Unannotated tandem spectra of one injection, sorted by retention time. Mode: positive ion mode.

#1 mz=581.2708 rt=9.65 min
297.158 : 2%, 372.164 : 4%, 449.190 : 2%, 466.225 : 4%, 476.223 : 5%, 479.245 : 13%, 480.246 : 4%, 493.257 : 11%, 494.265 : 3%, 503.240 : 2%, 504.248 : 2%, 521.251 : 4%, 522.258 : 3%, 523.235 : 7%, 524.232 : 4%, 537.248 : 13%, 538.252 : 5%, 549.249 : 11%, 550.254 : 5%, 551.258 : 2%, 552.274 : 16%, 553.278 : 30%, 554.284 : 13%, 563.264 : 6%, 564.273 : 3%, 565.240 : 3%, 579.263 : 4%, 581.275 : 100%

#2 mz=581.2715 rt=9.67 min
463.212 : 3%, 465.231 : 3%, 476.217 : 4%, 477.225 : 4%, 477.261 : 3%, 478.231 : 4%, 479.242 : 7%, 493.256 : 15%, 494.265 : 4%, 503.255 : 3%, 504.243 : 3%, 521.252 : 7%, 523.234 : 8%, 524.240 : 4%, 534.238 : 3%, 537.249 : 15%, 538.249 : 5%, 549.246 : 15%, 550.252 : 6%, 551.263 : 5%, 552.267 : 15%, 553.278 : 26%, 554.282 : 18%, 563.271 : 5%, 564.265 : 4%, 574.326 : 3%, 579.255 : 6%, 581.274 : 100%

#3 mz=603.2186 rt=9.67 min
267.123 : 3%, 433.184 : 3%, 444.223 : 7%, 457.202 : 5%, 470.199 : 3%, 472.219 : 4%, 473.233 : 4%, 474.244 : 4%, 482.205 : 3%, 483.214 : 4%, 484.184 : 7%, 484.223 : 4%, 485.213 : 5%, 488.217 : 7%, 489.221 : 5%, 497.195 : 8%, 498.204 : 31%, 499.209 : 48%, 500.214 : 19%, 501.223 : 13%, 503.230 : 4%, 512.198 : 4%, 516.216 : 7%, 526.206 : 4%, 527.207 : 27%, 528.208 : 11%, 529.222 : 7%, 603.224 : 100%

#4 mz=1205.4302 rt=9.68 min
527.204 : 5%, 603.222 : 100%, 604.226 : 36%, 605.235 : 28%, 606.242 : 9%, 607.237 : 4%, 1205.441 : 6%

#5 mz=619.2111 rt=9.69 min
472.225 : 43%, 473.228 : 22%, 474.241 : 28%, 476.224 : 23%, 485.234 : 18%, 486.208 : 20%, 487.214 : 25%, 498.203 : 34%, 499.212 : 35%, 500.220 : 20%, 503.243 : 41%, 505.226 : 17%, 515.242 : 45%, 517.224 : 17%, 521.206 : 19%, 521.251 : 28%, 531.237 : 100%, 532.210 : 28%, 533.244 : 38%, 535.231 : 17%, 549.249 : 53%, 550.253 : 46%, 551.266 : 71%, 559.234 : 82%, 561.209 : 20%, 577.236 : 28%, 605.274 : 46%, 619.219 : 78%

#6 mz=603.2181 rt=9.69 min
219.173 : 5%, 267.123 : 6%, 268.134 : 4%, 323.186 : 7%, 444.233 : 5%, 470.206 : 6%, 471.215 : 7%, 472.223 : 8%, 482.213 : 12%, 483.207 : 5%, 484.183 : 6%, 485.191 : 6%, 488.226 : 8%, 497.196 : 15%, 498.203 : 40%, 499.211 : 26%, 500.216 : 19%, 501.222 : 8%, 512.190 : 3%, 517.220 : 6%, 527.207 : 22%, 527.354 : 4%, 528.211 : 11%, 528.299 : 3%, 529.217 : 5%, 543.199 : 6%, 600.413 : 3%, 603.223 : 100%

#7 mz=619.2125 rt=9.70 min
421.241 : 17%, 459.215 : 15%, 460.222 : 14%, 472.223 : 34%, 473.230 : 20%, 475.211 : 20%, 476.219 : 24%, 485.231 : 26%, 486.206 : 16%, 488.218 : 14%, 499.209 : 17%, 503.243 : 32%, 504.231 : 16%, 515.246 : 26%, 517.223 : 15%, 521.251 : 14%, 531.234 : 100%, 532.219 : 16%, 533.255 : 21%, 534.220 : 16%, 549.247 : 30%, 550.256 : 41%, 551.264 : 83%, 559.230 : 60%, 560.238 : 16%, 577.245 : 14%, 605.273 : 46%, 619.218 : 61%

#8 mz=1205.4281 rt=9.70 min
413.287 : 3%, 498.199 : 4%, 525.200 : 3%, 527.202 : 3%, 539.271 : 4%, 587.227 : 5%, 589.239 : 7%, 603.026 : 4%, 603.222 : 100%, 604.226 : 35%, 605.237 : 16%, 606.250 : 4%, 609.267 : 15%, 610.284 : 5%, 611.205 : 4%, 623.284 : 5%, 624.292 : 5%, 645.266 : 3%, 739.545 : 5%, 1205.443 : 6%

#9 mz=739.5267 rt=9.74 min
681.480 : 1%, 707.503 : 1%, 709.521 : 6%, 710.526 : 3%, 711.530 : 1%, 739.533 : 100%

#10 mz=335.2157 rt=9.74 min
153.049 : 3%, 168.029 : 8%, 206.083 : 5%, 223.091 : 3%, 224.086 : 3%, 295.724 : 4%, 332.928 : 4%, 333.158 : 3%, 335.219 : 100%

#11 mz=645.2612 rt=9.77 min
106.062 : 4%, 115.058 : 4%, 137.094 : 3%, 177.110 : 4%, 237.050 : 4%, 237.139 : 4%, 263.069 : 3%, 265.162 : 3%, 273.177 : 6%, 335.218 : 100%, 336.225 : 11%, 537.225 : 3%, 597.451 : 4%, 616.739 : 4%, 641.437 : 12%, 641.941 : 9%, 642.302 : 5%, 642.429 : 8%, 642.927 : 5%, 643.348 : 3%, 643.442 : 7%, 645.268 : 19%

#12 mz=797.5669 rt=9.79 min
105.074 : 5%, 134.861 : 5%, 313.270 : 8%, 350.295 : 3%, 351.257 : 3%, 363.214 : 5%, 398.231 : 3%, 421.256 : 3%, 549.254 : 3%, 561.386 : 3%, 599.435 : 3%, 638.919 : 4%, 759.493 : 4%, 767.568 : 4%, 768.561 : 4%, 771.521 : 5%, 781.541 : 3%, 795.593 : 3%, 797.572 : 100%

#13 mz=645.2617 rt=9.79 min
147.080 : 5%, 161.096 : 4%, 163.109 : 5%, 185.131 : 5%, 229.912 : 5%, 257.176 : 4%, 261.253 : 5%, 264.187 : 5%, 317.225 : 4%, 335.219 : 100%, 336.222 : 18%, 421.262 : 4%, 547.299 : 5%, 548.240 : 4%, 549.246 : 5%, 571.220 : 3%, 581.219 : 4%, 593.192 : 5%, 600.207 : 6%, 632.294 : 4%, 633.740 : 4%, 641.438 : 8%, 641.930 : 13%, 642.432 : 11%, 642.947 : 9%, 645.260 : 18%

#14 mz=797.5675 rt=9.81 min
131.083 : 3%, 138.110 : 2%, 160.130 : 1%, 172.121 : 1%, 184.075 : 2%, 186.114 : 3%, 272.205 : 2%, 290.148 : 2%, 313.267 : 4%, 357.181 : 1%, 421.261 : 5%, 422.258 : 2%, 423.264 : 2%, 471.267 : 2%, 491.357 : 2%, 552.413 : 3%, 563.320 : 2%, 716.434 : 2%, 767.563 : 6%, 768.574 : 2%, 769.558 : 2%, 770.567 : 2%, 777.307 : 2%, 784.507 : 1%, 787.409 : 2%, 795.313 : 1%, 795.623 : 2%, 797.574 : 100%

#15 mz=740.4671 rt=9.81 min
95.092 : 9%, 117.068 : 8%, 151.148 : 10%, 157.116 : 8%, 159.115 : 13%, 195.133 : 8%, 217.195 : 8%, 221.148 : 7%, 225.181 : 9%, 283.267 : 7%, 293.215 : 8%, 297.100 : 15%, 303.200 : 8%, 341.134 : 8%, 343.167 : 6%, 421.255 : 11%, 423.264 : 6%, 427.247 : 6%, 427.333 : 9%, 521.356 : 10%, 535.275 : 6%, 560.409 : 8%, 649.452 : 6%, 681.492 : 47%, 682.497 : 21%, 737.393 : 7%, 737.524 : 7%, 740.476 : 100%

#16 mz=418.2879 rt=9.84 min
97.061 : 12%, 125.061 : 10%, 135.040 : 9%, 153.059 : 20%, 171.066 : 27%, 181.123 : 10%, 183.069 : 9%, 201.090 : 17%, 227.127 : 20%, 271.146 : 15%, 324.319 : 8%, 335.218 : 23%, 416.278 : 16%, 418.292 : 100%

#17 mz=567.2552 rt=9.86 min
234.150 : 7%, 280.154 : 12%, 368.335 : 7%, 414.301 : 6%, 435.202 : 7%, 465.193 : 7%, 465.224 : 7%, 466.233 : 6%, 466.542 : 7%, 467.241 : 15%, 468.248 : 8%, 479.203 : 5%, 480.201 : 6%, 496.280 : 6%, 506.235 : 8%, 508.246 : 6%, 511.257 : 8%, 529.431 : 6%, 532.467 : 7%, 535.241 : 5%, 539.227 : 10%, 539.260 : 13%, 540.270 : 8%, 550.250 : 7%, 564.264 : 9%, 564.415 : 6%, 565.279 : 28%, 567.260 : 100%

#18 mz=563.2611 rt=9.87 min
145.101 : 10%, 158.085 : 10%, 185.020 : 10%, 251.120 : 7%, 253.109 : 7%, 267.122 : 6%, 320.042 : 10%, 329.143 : 9%, 377.203 : 9%, 420.245 : 9%, 461.222 : 7%, 463.251 : 8%, 475.216 : 9%, 485.229 : 7%, 492.245 : 12%, 493.222 : 8%, 506.221 : 14%, 507.279 : 6%, 535.220 : 8%, 535.272 : 25%, 537.285 : 8%, 538.218 : 12%, 539.266 : 30%, 560.388 : 7%, 560.459 : 10%, 561.352 : 10%, 563.263 : 100%

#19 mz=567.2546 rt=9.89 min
209.177 : 3%, 234.151 : 5%, 280.153 : 9%, 281.152 : 4%, 354.222 : 6%, 435.222 : 5%, 465.196 : 6%, 466.244 : 4%, 467.251 : 6%, 471.378 : 4%, 479.209 : 8%, 480.206 : 6%, 493.220 : 4%, 501.274 : 4%, 503.247 : 5%, 508.242 : 4%, 521.244 : 5%, 531.776 : 4%, 538.215 : 5%, 538.282 : 3%, 539.268 : 12%, 540.279 : 6%, 549.250 : 3%, 550.253 : 6%, 564.268 : 14%, 565.268 : 16%, 565.368 : 5%, 567.259 : 100%

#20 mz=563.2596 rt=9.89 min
173.096 : 19%, 251.148 : 10%, 283.151 : 10%, 328.270 : 11%, 331.185 : 11%, 374.746 : 11%, 428.668 : 10%, 435.256 : 16%, 446.251 : 11%, 464.214 : 21%, 465.188 : 12%, 467.249 : 14%, 475.210 : 13%, 478.219 : 12%, 479.203 : 21%, 502.227 : 14%, 503.243 : 10%, 507.224 : 13%, 507.267 : 17%, 521.250 : 11%, 535.261 : 16%, 538.214 : 10%, 539.261 : 33%, 546.253 : 12%, 546.447 : 13%, 561.331 : 17%, 561.448 : 13%, 563.261 : 100%

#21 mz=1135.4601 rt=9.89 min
229.194 : 8%, 316.165 : 8%, 510.198 : 9%, 511.206 : 10%, 512.221 : 8%, 513.228 : 8%, 514.232 : 9%, 515.241 : 11%, 535.180 : 10%, 539.347 : 8%, 541.222 : 49%, 542.225 : 22%, 544.248 : 8%, 549.247 : 100%, 550.254 : 36%, 551.257 : 14%, 553.187 : 12%, 567.206 : 21%, 567.253 : 13%, 568.199 : 20%, 568.282 : 10%, 570.227 : 10%, 585.215 : 10%, 587.212 : 11%, 589.241 : 13%, 590.245 : 11%, 1133.845 : 10%, 1135.461 : 45%

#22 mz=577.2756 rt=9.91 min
111.076 : 3%, 182.126 : 3%, 251.136 : 3%, 362.694 : 3%, 420.236 : 4%, 433.232 : 4%, 446.200 : 4%, 447.213 : 7%, 448.229 : 3%, 461.238 : 4%, 462.238 : 3%, 475.207 : 4%, 477.266 : 8%, 478.271 : 7%, 489.233 : 4%, 490.237 : 3%, 500.228 : 3%, 506.226 : 3%, 506.262 : 5%, 507.311 : 5%, 519.232 : 4%, 534.256 : 5%, 535.270 : 24%, 536.268 : 6%, 537.278 : 4%, 548.242 : 4%, 549.284 : 10%, 577.282 : 100%

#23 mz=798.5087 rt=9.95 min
111.076 : 2%, 111.116 : 2%, 163.110 : 5%, 189.125 : 2%, 222.230 : 2%, 313.270 : 3%, 405.315 : 2%, 525.319 : 2%, 574.565 : 2%, 636.447 : 2%, 656.533 : 2%, 695.855 : 2%, 709.519 : 6%, 710.520 : 5%, 725.522 : 2%, 739.534 : 54%, 740.538 : 22%, 741.400 : 2%, 741.541 : 7%, 743.539 : 2%, 766.505 : 2%, 767.569 : 2%, 768.511 : 2%, 795.535 : 3%, 796.553 : 2%, 798.515 : 100%

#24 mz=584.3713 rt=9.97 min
205.121 : 28%, 223.149 : 42%, 232.138 : 30%, 253.098 : 31%, 262.138 : 29%, 266.146 : 27%, 269.151 : 35%, 279.204 : 27%, 281.127 : 28%, 312.292 : 35%, 336.224 : 34%, 367.217 : 40%, 397.258 : 38%, 421.255 : 43%, 482.201 : 29%, 485.226 : 60%, 490.231 : 35%, 491.245 : 27%, 511.211 : 31%, 513.229 : 45%, 521.399 : 47%, 524.269 : 27%, 529.218 : 38%, 530.229 : 29%, 577.333 : 28%, 581.277 : 100%, 582.280 : 90%, 582.581 : 45%

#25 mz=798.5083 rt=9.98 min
114.041 : 2%, 133.102 : 3%, 175.073 : 2%, 184.075 : 2%, 196.142 : 2%, 219.098 : 2%, 313.267 : 4%, 343.183 : 2%, 403.242 : 1%, 418.295 : 2%, 491.262 : 2%, 558.250 : 2%, 618.418 : 2%, 627.972 : 2%, 654.453 : 2%, 656.370 : 2%, 677.526 : 2%, 697.850 : 2%, 709.520 : 4%, 730.292 : 2%, 739.533 : 46%, 740.536 : 21%, 741.535 : 7%, 742.530 : 2%, 766.554 : 2%, 767.469 : 1%, 768.564 : 2%, 798.514 : 100%

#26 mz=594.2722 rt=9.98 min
447.217 : 7%, 459.223 : 6%, 460.223 : 12%, 461.228 : 9%, 462.235 : 5%, 474.237 : 4%, 487.248 : 7%, 489.221 : 5%, 492.245 : 4%, 495.266 : 4%, 505.225 : 12%, 519.238 : 4%, 531.233 : 5%, 532.239 : 7%, 533.253 : 69%, 534.255 : 23%, 535.262 : 9%, 551.266 : 7%, 561.242 : 3%, 565.276 : 8%, 566.280 : 4%, 567.292 : 5%, 590.248 : 4%, 591.256 : 41%, 591.360 : 6%, 592.259 : 26%, 592.378 : 4%, 594.278 : 100%

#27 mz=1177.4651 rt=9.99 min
549.250 : 12%, 550.254 : 5%, 587.218 : 5%, 588.237 : 4%, 589.244 : 100%, 590.246 : 45%, 591.254 : 33%, 592.255 : 7%, 593.273 : 23%, 594.275 : 9%, 603.389 : 3%, 639.283 : 3%, 661.253 : 4%

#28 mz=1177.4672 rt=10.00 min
549.253 : 8%, 550.247 : 5%, 587.229 : 6%, 589.243 : 100%, 590.247 : 51%, 590.369 : 4%, 591.255 : 34%, 592.265 : 6%, 593.273 : 34%, 594.277 : 9%, 595.281 : 4%

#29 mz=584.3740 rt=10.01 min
105.066 : 18%, 137.095 : 42%, 196.119 : 18%, 302.669 : 18%, 307.199 : 18%, 311.170 : 30%, 312.290 : 22%, 339.217 : 18%, 340.314 : 22%, 368.341 : 24%, 406.140 : 18%, 409.270 : 19%, 421.250 : 34%, 460.355 : 18%, 471.217 : 19%, 485.233 : 77%, 511.215 : 29%, 516.248 : 20%, 521.399 : 44%, 522.394 : 22%, 529.222 : 100%, 530.226 : 47%, 532.242 : 21%, 559.980 : 18%, 581.267 : 30%, 581.414 : 26%, 582.275 : 19%, 582.570 : 20%

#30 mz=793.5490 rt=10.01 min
137.093 : 18%, 195.135 : 10%, 212.108 : 12%, 221.150 : 12%, 234.130 : 8%, 260.143 : 7%, 264.142 : 9%, 322.186 : 6%, 343.144 : 6%, 350.215 : 10%, 355.207 : 7%, 376.225 : 8%, 402.254 : 6%, 403.233 : 6%, 421.294 : 7%, 520.320 : 5%, 521.316 : 5%, 534.279 : 5%, 552.355 : 13%, 553.362 : 7%, 585.367 : 7%, 616.402 : 13%, 648.431 : 5%, 707.535 : 5%, 709.526 : 14%, 739.535 : 100%, 740.539 : 10%, 790.544 : 9%

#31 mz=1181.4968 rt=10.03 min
549.255 : 5%, 587.223 : 4%, 589.037 : 3%, 589.149 : 4%, 589.245 : 100%, 590.247 : 47%, 591.257 : 48%, 592.263 : 19%, 593.273 : 95%, 594.277 : 33%, 595.286 : 7%, 631.236 : 3%

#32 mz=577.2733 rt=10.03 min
109.107 : 8%, 121.083 : 9%, 121.103 : 9%, 188.152 : 8%, 206.157 : 8%, 231.141 : 8%, 264.979 : 9%, 379.660 : 8%, 425.370 : 9%, 461.234 : 11%, 462.232 : 10%, 477.261 : 10%, 489.225 : 14%, 489.268 : 10%, 490.242 : 13%, 503.239 : 10%, 504.253 : 8%, 505.237 : 8%, 507.276 : 8%, 535.270 : 15%, 536.279 : 18%, 549.297 : 10%, 551.260 : 11%, 561.280 : 13%, 561.459 : 11%, 574.459 : 8%, 575.361 : 8%, 577.280 : 100%

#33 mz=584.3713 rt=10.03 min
153.052 : 35%, 216.132 : 44%, 231.189 : 29%, 280.155 : 57%, 336.213 : 58%, 340.320 : 49%, 396.251 : 52%, 421.255 : 60%, 463.232 : 40%, 471.223 : 38%, 476.211 : 30%, 483.212 : 62%, 485.232 : 60%, 487.223 : 29%, 488.284 : 32%, 500.222 : 36%, 501.228 : 34%, 511.215 : 38%, 527.211 : 33%, 529.224 : 62%, 530.235 : 100%, 549.257 : 29%, 553.272 : 32%, 581.271 : 33%, 582.271 : 53%, 582.358 : 34%, 582.583 : 38%, 584.372 : 36%

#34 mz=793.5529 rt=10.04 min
137.096 : 11%, 138.101 : 9%, 163.113 : 8%, 180.085 : 16%, 184.072 : 9%, 197.134 : 10%, 226.122 : 8%, 238.127 : 9%, 252.183 : 9%, 260.138 : 9%, 265.151 : 9%, 279.196 : 8%, 318.184 : 7%, 350.210 : 16%, 376.221 : 8%, 389.261 : 7%, 520.324 : 12%, 521.325 : 7%, 552.352 : 7%, 584.377 : 21%, 585.385 : 8%, 589.253 : 7%, 616.408 : 8%, 709.523 : 12%, 739.531 : 100%, 740.542 : 11%, 741.769 : 7%, 793.549 : 12%

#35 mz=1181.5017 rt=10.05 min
589.245 : 74%, 590.248 : 36%, 591.257 : 21%, 592.260 : 7%, 593.275 : 100%, 594.278 : 27%, 595.282 : 4%

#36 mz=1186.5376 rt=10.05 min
589.246 : 19%, 590.245 : 18%, 591.254 : 14%, 592.265 : 6%, 593.275 : 100%, 594.279 : 36%, 595.282 : 9%

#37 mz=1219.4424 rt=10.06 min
199.152 : 3%, 201.130 : 5%, 203.102 : 4%, 579.988 : 3%, 587.236 : 5%, 588.225 : 4%, 589.243 : 100%, 590.247 : 47%, 591.255 : 12%, 592.252 : 8%, 593.274 : 79%, 594.278 : 34%, 595.278 : 10%, 623.285 : 6%, 624.292 : 8%, 625.286 : 4%, 626.290 : 3%, 631.219 : 11%, 632.220 : 4%, 640.281 : 3%, 1219.435 : 4%

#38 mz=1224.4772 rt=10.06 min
450.230 : 7%, 529.217 : 4%, 539.231 : 5%, 552.263 : 4%, 589.242 : 52%, 590.114 : 5%, 590.248 : 55%, 591.250 : 24%, 592.253 : 7%, 593.274 : 100%, 593.411 : 7%, 594.274 : 40%, 595.283 : 18%, 595.354 : 9%, 596.298 : 4%, 603.355 : 4%, 624.296 : 5%, 631.219 : 14%, 632.222 : 11%, 632.490 : 6%, 633.237 : 4%, 635.256 : 4%, 637.265 : 4%, 639.264 : 8%, 646.262 : 4%, 1221.453 : 7%, 1222.854 : 4%

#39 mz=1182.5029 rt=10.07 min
589.244 : 100%, 590.247 : 61%, 591.252 : 31%, 592.258 : 5%, 593.273 : 61%, 594.277 : 20%, 595.283 : 5%, 623.291 : 3%

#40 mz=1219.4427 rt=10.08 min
111.089 : 6%, 152.057 : 6%, 324.297 : 6%, 331.174 : 7%, 587.230 : 12%, 588.222 : 7%, 589.124 : 7%, 589.160 : 5%, 589.241 : 100%, 590.246 : 42%, 590.304 : 10%, 591.256 : 16%, 591.353 : 7%, 592.252 : 8%, 593.275 : 63%, 594.274 : 25%, 595.296 : 16%, 596.273 : 8%, 602.372 : 9%, 605.288 : 8%, 606.278 : 5%, 623.289 : 38%, 624.289 : 25%, 625.276 : 16%, 631.228 : 8%, 635.235 : 7%, 1217.761 : 6%, 1219.456 : 8%

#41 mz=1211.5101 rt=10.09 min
549.249 : 4%, 559.224 : 3%, 587.231 : 8%, 588.231 : 5%, 589.242 : 100%, 590.248 : 43%, 590.371 : 4%, 591.252 : 12%, 592.260 : 5%, 593.275 : 23%, 594.275 : 7%, 605.276 : 4%, 623.283 : 64%, 624.288 : 16%, 625.295 : 8%, 645.265 : 4%

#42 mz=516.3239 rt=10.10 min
105.071 : 4%, 121.069 : 3%, 137.062 : 5%, 151.041 : 4%, 155.091 : 5%, 174.132 : 3%, 190.097 : 5%, 195.061 : 4%, 202.119 : 11%, 203.107 : 3%, 213.071 : 6%, 220.126 : 7%, 246.163 : 5%, 248.122 : 7%, 261.108 : 8%, 286.114 : 5%, 327.201 : 5%, 345.189 : 8%, 346.303 : 4%, 355.286 : 5%, 355.691 : 4%, 404.204 : 8%, 405.226 : 3%, 476.293 : 3%, 513.342 : 4%, 514.185 : 5%, 514.400 : 6%, 516.329 : 100%

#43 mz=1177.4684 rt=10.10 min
549.251 : 3%, 587.228 : 25%, 588.232 : 11%, 589.244 : 100%, 590.248 : 45%, 591.254 : 13%, 592.253 : 4%, 593.275 : 9%, 594.275 : 7%, 624.289 : 7%, 645.279 : 4%, 1175.460 : 3%, 1175.705 : 4%

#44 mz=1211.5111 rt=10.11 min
504.347 : 6%, 543.221 : 4%, 549.249 : 4%, 550.254 : 3%, 587.229 : 20%, 588.227 : 23%, 589.243 : 94%, 590.247 : 39%, 590.362 : 4%, 590.579 : 3%, 591.252 : 13%, 592.294 : 5%, 593.273 : 15%, 594.262 : 5%, 594.289 : 5%, 605.273 : 8%, 606.283 : 5%, 609.222 : 4%, 622.279 : 3%, 623.286 : 100%, 624.289 : 33%, 625.293 : 16%, 625.459 : 4%, 645.272 : 3%, 1208.813 : 4%, 1209.487 : 4%

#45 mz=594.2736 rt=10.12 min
235.127 : 11%, 248.126 : 12%, 277.216 : 10%, 306.139 : 11%, 432.189 : 10%, 445.269 : 9%, 446.209 : 10%, 460.220 : 19%, 461.233 : 19%, 462.226 : 10%, 477.257 : 11%, 491.227 : 10%, 505.218 : 15%, 506.220 : 22%, 519.243 : 10%, 531.243 : 13%, 533.253 : 60%, 534.255 : 38%, 535.254 : 12%, 549.269 : 10%, 564.234 : 16%, 565.275 : 11%, 591.256 : 39%, 591.351 : 19%, 592.275 : 15%, 592.334 : 11%, 592.353 : 14%, 594.278 : 100%

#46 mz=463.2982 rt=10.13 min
109.101 : 7%, 139.074 : 5%, 151.073 : 6%, 164.100 : 8%, 261.266 : 8%, 365.315 : 7%, 385.390 : 8%, 427.356 : 9%, 445.366 : 8%, 461.336 : 10%, 461.440 : 6%, 463.304 : 100%

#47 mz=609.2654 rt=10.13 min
121.105 : 8%, 247.144 : 8%, 251.090 : 13%, 256.135 : 7%, 344.672 : 8%, 362.206 : 7%, 419.276 : 10%, 435.223 : 9%, 455.440 : 8%, 463.208 : 8%, 475.213 : 7%, 477.236 : 11%, 499.264 : 8%, 532.247 : 9%, 533.159 : 7%, 536.231 : 9%, 537.678 : 7%, 550.257 : 38%, 551.264 : 21%, 564.157 : 11%, 565.162 : 7%, 606.293 : 9%, 606.409 : 11%, 607.250 : 14%, 607.284 : 15%, 607.335 : 8%, 607.435 : 11%, 609.272 : 100%

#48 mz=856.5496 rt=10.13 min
171.118 : 7%, 183.109 : 7%, 184.077 : 6%, 312.164 : 8%, 399.109 : 7%, 412.281 : 6%, 430.301 : 6%, 434.254 : 7%, 447.339 : 10%, 453.206 : 7%, 463.296 : 9%, 493.172 : 7%, 517.320 : 7%, 535.262 : 7%, 549.348 : 6%, 550.260 : 7%, 551.257 : 7%, 749.492 : 9%, 749.984 : 6%, 750.493 : 7%, 768.557 : 6%, 797.578 : 34%, 798.584 : 26%, 799.568 : 9%, 825.551 : 7%, 852.569 : 6%, 854.522 : 8%, 856.556 : 100%

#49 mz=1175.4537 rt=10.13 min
587.229 : 100%, 588.229 : 44%, 589.243 : 55%, 590.248 : 25%, 591.251 : 8%, 592.254 : 3%, 593.262 : 5%, 623.287 : 4%, 645.268 : 7%, 1175.457 : 3%

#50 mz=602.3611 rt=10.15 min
145.064 : 6%, 145.103 : 7%, 161.093 : 9%, 201.116 : 7%, 228.141 : 9%, 239.086 : 10%, 246.147 : 11%, 247.139 : 9%, 274.142 : 7%, 275.145 : 8%, 292.153 : 11%, 310.158 : 7%, 350.247 : 6%, 353.165 : 8%, 370.200 : 8%, 409.200 : 8%, 430.215 : 10%, 431.219 : 6%, 433.202 : 6%, 485.224 : 8%, 527.475 : 9%, 531.240 : 13%, 532.242 : 8%, 542.339 : 7%, 543.358 : 6%, 546.230 : 13%, 600.412 : 8%, 602.365 : 100%

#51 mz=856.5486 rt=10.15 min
195.138 : 4%, 221.090 : 4%, 237.188 : 5%, 268.810 : 4%, 286.206 : 4%, 292.184 : 4%, 311.342 : 4%, 337.206 : 4%, 422.258 : 3%, 432.271 : 4%, 450.378 : 4%, 463.300 : 4%, 464.309 : 3%, 516.330 : 3%, 536.279 : 3%, 549.250 : 3%, 549.329 : 4%, 550.252 : 5%, 551.252 : 3%, 713.535 : 4%, 768.570 : 4%, 797.565 : 30%, 798.573 : 15%, 799.581 : 6%, 800.580 : 5%, 853.368 : 4%, 853.517 : 5%, 856.557 : 100%

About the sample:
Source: Cyanobacteria
Acquired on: maXis
Preparation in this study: Crude extracts of field-collected cyanobacteria analysed by LC-MS/MS on a Bruker maXis instrument.
Sample: method: maXis LC-MS/MS; material: field-collected marine cyanobacteria crude extract
Dataset: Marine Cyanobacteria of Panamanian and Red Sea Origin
